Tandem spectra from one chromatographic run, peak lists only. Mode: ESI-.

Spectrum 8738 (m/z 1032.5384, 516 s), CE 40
|M/Z|Abund|
|---:|---:|
|73.0333|11|
|87.9499|14|
|132.9625|18|
|216.0420|43|
|216.0685|100|
|300.9762|30|
|301.0093|18|
|465.2226|15|
|696.3432|19|

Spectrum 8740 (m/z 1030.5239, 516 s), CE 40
|M/Z|Abund|
|---:|---:|
|117.0072|21|
|300.9699|100|
|301.0132|95|
|373.2372|19|
|452.2551|19|
|712.5007|37|
|712.6326|37|
|894.3430|21|
|918.5437|19|

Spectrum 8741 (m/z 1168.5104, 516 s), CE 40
|M/Z|Abund|
|---:|---:|
|134.0341|17|
|142.9716|19|
|194.2164|17|
|248.9650|19|
|301.0058|100|
|710.2316|32|

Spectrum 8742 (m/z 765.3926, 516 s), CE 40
|M/Z|Abund|
|---:|---:|
|58.6489|5|
|62.4571|9|
|213.4769|100|
|301.0026|22|
|593.0872|5|

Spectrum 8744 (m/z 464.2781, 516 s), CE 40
|M/Z|Abund|
|---:|---:|
|78.9585|20|
|214.0751|15|
|214.0997|100|
|224.0703|13|
|239.2016|86|
|273.7848|7|
|300.9970|30|
|464.2822|80|

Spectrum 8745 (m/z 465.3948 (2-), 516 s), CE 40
|M/Z|Abund|
|---:|---:|
|78.9585|18|
|105.3758|13|
|135.2831|12|
|141.6932|12|
|165.7374|14|
|174.9581|38|
|176.9325|13|
|192.9301|17|
|214.0318|19|
|214.0707|73|
|214.1101|50|
|214.1440|18|
|221.6749|17|
|221.6973|28|
|221.7188|17|
|221.7563|17|
|233.5447|14|
|239.2051|24|
|240.2091|38|
|272.2491|13|
|275.4459|15|
|300.9625|17|
|301.0023|28|
|329.1337|46|
|337.1889|24|
|397.2350|12|
|421.4068|100|
|425.0096|15|
|672.6351|14|

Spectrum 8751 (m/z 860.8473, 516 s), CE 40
|M/Z|Abund|
|---:|---:|
|72.0337|14|
|126.9303|14|
|247.9376|13|
|300.9879|100|
|444.4763|17|
|710.6534|30|
|725.5755|14|
|807.3989|14|

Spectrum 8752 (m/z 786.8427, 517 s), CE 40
|M/Z|Abund|
|---:|---:|
|300.9887|100|
|434.8067|13|
|493.8398|14|
|599.9634|14|
|710.6805|37|

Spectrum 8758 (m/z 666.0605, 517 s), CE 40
|M/Z|Abund|
|---:|---:|
|74.0058|3|
|74.0099|2|
|99.9252|3|
|184.0398|26|
|193.0659|5|
|221.0619|4|
|248.0483|2|
|301.0008|8|
|343.3461|2|
|359.0018|3|
|446.3830|2|
|666.0609|100|

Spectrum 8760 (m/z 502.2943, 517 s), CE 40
|M/Z|Abund|
|---:|---:|
|78.9579|15|
|224.0686|9|
|242.0833|3|
|277.2175|100|
|300.9870|14|
|502.2944|61|

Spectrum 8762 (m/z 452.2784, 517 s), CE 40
|M/Z|Abund|
|---:|---:|
|78.9580|10|
|112.9845|60|
|180.9723|14|
|215.9693|10|
|215.9961|8|
|224.0721|7|
|227.1782|3|
|227.2016|100|
|248.9607|30|
|300.9983|5|
|452.2787|52|

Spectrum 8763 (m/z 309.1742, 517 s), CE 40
|M/Z|Abund|
|---:|---:|
|79.9567|3|
|96.9589|45|
|104.9527|59|
|110.9761|7|
|112.9857|8|
|118.0225|2|
|172.9421|6|
|174.9573|3|
|178.9492|4|
|192.9959|2|
|204.9917|7|
|209.1201|5|
|224.9969|4|
|240.9339|6|
|240.9914|3|
|268.9871|6|
|288.9941|6|
|291.1993|6|
|296.8221|2|
|300.9799|14|
|309.1741|100|

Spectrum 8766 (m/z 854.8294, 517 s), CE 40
|M/Z|Abund|
|---:|---:|
|62.6031|35|
|70.8328|11|
|75.2579|9|
|109.6227|10|
|140.2666|12|
|301.0009|100|
|402.9584|11|
|712.2380|17|

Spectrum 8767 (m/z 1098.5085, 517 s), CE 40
|M/Z|Abund|
|---:|---:|
|98.1246|23|
|176.8869|22|
|256.0867|25|
|300.9680|100|
|301.0251|44|
|641.7139|24|
|712.3306|45|
|918.8774|25|

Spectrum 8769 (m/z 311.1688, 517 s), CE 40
|M/Z|Abund|
|---:|---:|
|118.9653|6|
|146.9603|42|
|174.9555|78|
|183.0116|22|
|184.0195|9|
|216.0098|2|
|242.9435|6|
|243.1963|3|
|301.0027|4|
|311.1688|100|

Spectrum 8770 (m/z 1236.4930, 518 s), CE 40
|M/Z|Abund|
|---:|---:|
|300.9940|100|
|710.5873|33|
|946.7308|12|
|1202.2925|12|

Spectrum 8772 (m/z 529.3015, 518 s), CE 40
|M/Z|Abund|
|---:|---:|
|51.0279|10|
|64.0916|12|
|160.1562|11|
|197.8988|11|
|279.2325|58|
|300.9622|28|
|301.0045|100|
|529.3018|99|

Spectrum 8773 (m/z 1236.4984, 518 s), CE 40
|M/Z|Abund|
|---:|---:|
|147.9782|9|
|244.2194|9|
|301.0009|100|
|662.0790|11|
|712.5383|33|
|960.3993|12|

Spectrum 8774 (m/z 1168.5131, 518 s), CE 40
|M/Z|Abund|
|---:|---:|
|174.8252|8|
|180.9157|7|
|185.1003|9|
|207.0060|7|
|214.2060|100|
|214.2446|9|
|300.9999|30|
|472.5564|8|
|727.1431|8|
|775.7927|8|
|911.6835|7|
|938.8430|8|

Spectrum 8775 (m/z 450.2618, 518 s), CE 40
|M/Z|Abund|
|---:|---:|
|78.9580|61|
|93.1066|8|
|110.9762|8|
|151.0763|7|
|152.9963|24|
|171.0079|22|
|253.2169|33|
|300.9730|38|
|301.0154|22|
|327.1283|6|
|402.9788|7|
|450.2627|100|

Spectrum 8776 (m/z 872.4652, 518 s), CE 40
|M/Z|Abund|
|---:|---:|
|233.1230|8|
|300.9911|100|
|714.7532|19|
|727.5921|8|

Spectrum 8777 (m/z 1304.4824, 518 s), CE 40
|M/Z|Abund|
|---:|---:|
|115.8410|21|
|254.8269|21|
|300.9716|100|
|301.0154|58|
|376.2144|22|
|395.4040|20|
|710.3502|24|
|710.4671|33|

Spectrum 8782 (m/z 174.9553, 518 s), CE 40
|M/Z|Abund|
|---:|---:|
|118.9652|32|
|146.9603|100|
|160.9760|4|
|174.9555|17|

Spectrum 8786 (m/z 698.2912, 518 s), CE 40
|M/Z|Abund|
|---:|---:|
|77.9351|6|
|93.0453|7|
|112.9855|16|
|214.0018|9|
|214.0266|100|
|300.9946|29|

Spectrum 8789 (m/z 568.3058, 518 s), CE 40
|M/Z|Abund|
|---:|---:|
|128.0350|24|
|152.9973|15|
|159.9810|14|
|228.1521|11|
|300.9811|23|
|301.0197|12|
|447.2157|10|
|462.1854|12|
|521.9646|12|
|568.3101|100|

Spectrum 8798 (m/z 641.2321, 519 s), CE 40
|M/Z|Abund|
|---:|---:|
|67.8989|29|
|94.9619|30|
|212.0679|34|
|277.2177|70|
|300.9701|100|
|301.0117|77|
|483.3297|35|
|505.2669|93|

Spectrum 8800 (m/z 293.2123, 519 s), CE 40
|M/Z|Abund|
|---:|---:|
|89.0232|75|
|92.9953|7|
|96.9589|100|
|112.9851|7|
|157.0111|59|
|191.1823|7|
|212.9993|7|
|216.2569|23|
|216.9927|8|
|221.1554|8|
|225.0046|7|
|252.9930|19|
|272.9790|6|

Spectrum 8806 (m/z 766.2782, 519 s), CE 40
|M/Z|Abund|
|---:|---:|
|78.9579|5|
|112.9857|3|
|215.1108|11|
|279.2014|4|
|279.2331|100|

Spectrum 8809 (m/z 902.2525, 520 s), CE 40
|M/Z|Abund|
|---:|---:|
|300.9719|100|
|301.0153|60|
|421.9248|24|
|709.8481|30|
|709.9758|35|

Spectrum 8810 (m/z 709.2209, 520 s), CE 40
|M/Z|Abund|
|---:|---:|
|171.1866|16|
|220.2642|15|
|279.2362|34|
|300.9628|40|
|301.0041|100|
|505.2615|24|
|646.0087|18|
|700.3531|17|

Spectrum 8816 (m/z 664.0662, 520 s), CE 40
|M/Z|Abund|
|---:|---:|
|97.9313|5|
|184.0402|29|
|221.0627|8|
|300.9835|27|
|302.9214|4|
|400.4912|5|
|544.8572|4|
|664.0677|100|

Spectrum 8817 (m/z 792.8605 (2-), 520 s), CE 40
|M/Z|Abund|
|---:|---:|
|112.9840|59|
|300.9902|100|
|309.0264|16|
|351.2851|14|
|710.5387|27|
|1331.1364|16|

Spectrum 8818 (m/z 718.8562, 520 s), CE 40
|M/Z|Abund|
|---:|---:|
|54.9864|23|
|199.9875|24|
|210.1371|21|
|300.9771|100|
|330.3230|23|
|711.0900|42|

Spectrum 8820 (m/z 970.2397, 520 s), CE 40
|M/Z|Abund|
|---:|---:|
|112.9854|26|
|167.0681|18|
|185.8709|20|
|300.9676|62|
|301.0105|100|
|612.3648|23|
|710.5754|52|
|788.4235|20|

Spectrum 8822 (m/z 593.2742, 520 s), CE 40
|M/Z|Abund|
|---:|---:|
|72.9434|12|
|78.9578|31|
|91.0642|14|
|148.9508|12|
|152.9967|37|
|241.0142|30|
|246.1571|12|
|277.2213|47|
|300.9828|29|
|403.4720|14|
|593.2731|100|

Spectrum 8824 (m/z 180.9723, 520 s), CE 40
|M/Z|Abund|
|---:|---:|
|89.0232|3|
|101.0232|4|
|112.9845|100|

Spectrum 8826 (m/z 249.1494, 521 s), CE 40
|M/Z|Abund|
|---:|---:|
|112.9846|100|
|180.9727|3|
|205.1595|15|
|249.1497|31|

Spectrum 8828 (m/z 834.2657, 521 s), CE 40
|M/Z|Abund|
|---:|---:|
|112.9856|34|
|158.8374|23|
|159.0480|17|
|167.0083|18|
|174.1456|18|
|241.2619|21|
|300.9638|55|
|301.0081|100|
|640.6807|21|
|702.5462|22|
|709.8039|52|
|747.3708|23|

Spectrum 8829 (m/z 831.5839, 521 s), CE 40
|M/Z|Abund|
|---:|---:|
|61.9468|15|
|131.8745|16|
|262.8556|16|
|281.2459|24|
|300.9796|100|
|563.7227|20|
|710.0901|26|
|774.0072|19|

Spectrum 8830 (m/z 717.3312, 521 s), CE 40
|M/Z|Abund|
|---:|---:|
|67.9604|8|
|76.9793|10|
|83.9342|10|
|203.9946|9|
|281.2505|19|
|282.2556|20|
|300.9956|100|
|357.9155|10|
|414.7206|9|

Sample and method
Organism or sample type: Triticum aestivum
MS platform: Thermo Q Exactive HF-X Orbitrap
Preparation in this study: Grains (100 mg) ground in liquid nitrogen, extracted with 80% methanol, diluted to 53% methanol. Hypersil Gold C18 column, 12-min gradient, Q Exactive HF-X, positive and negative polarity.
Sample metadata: extract: 80% methanol; material: grain; method: negative polarity, C18; strain: Zhoumai 22; cultivar: ZM22
Dataset: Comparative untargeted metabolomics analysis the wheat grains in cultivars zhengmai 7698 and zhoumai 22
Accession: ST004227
